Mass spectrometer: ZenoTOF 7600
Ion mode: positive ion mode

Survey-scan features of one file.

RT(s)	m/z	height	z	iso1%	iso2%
258	1657.097	1.1e5	-	-	-
258	1147.606	1.1e5	-	-	-
258	1065.635	9.7e4	-	-	-
258	1256.577	7.6e4	-	-	-
258	1077.138	7.3e4	-	-	-
258	1065.706	6.8e4	-	-	-
258	994.459	6.7e4	-	-	-
258	1160.074	6.6e4	-	-	-
258	1147.683	6.5e4	-	-	-
258	994.392	6.5e4	-	-	-
258	994.526	5.8e4	-	-	-
258	1507.793	5.8e4	-	-	-
258	1243.241	5.7e4	-	-	-
258	1065.778	4.8e4	-	-	-
258	994.593	4.7e4	-	-	-
258	1005.263	4.5e4	-	-	-
258	1356.170	4.5e4	-	-	-
258	1160.148	4.4e4	-	-	-
258	1065.849	4.4e4	-	-	-
258	1491.687	4.4e4	-	-	-
258	1077.282	3.9e4	-	-	-
258	1491.788	3.8e4	-	-	-
258	1675.326	3.6e4	-	-	-
258	1005.329	3.5e4	-	-	-
258	1005.196	3.4e4	-	-	-
258	1147.761	3.3e4	-	-	-
258	1356.262	3.1e4	-	-	-
258	994.727	2.9e4	-	-	-
258	994.659	2.9e4	-	-	-
258	1005.464	2.8e4	-	-	-
258	1077.354	2.8e4	-	-	-
258	1005.397	2.7e4	-	-	-
258	1243.408	2.5e4	-	-	-
258	1507.993	2.4e4	-	-	-
258	1160.227	2.3e4	-	-	-
258	1491.888	2.3e4	-	-	-
258	1184.772	2.1e4	-	-	-
258	1508.094	1.8e4	-	-	-
258	1065.923	1.7e4	-	-	-
258	1256.912	1.6e4	-	-	-
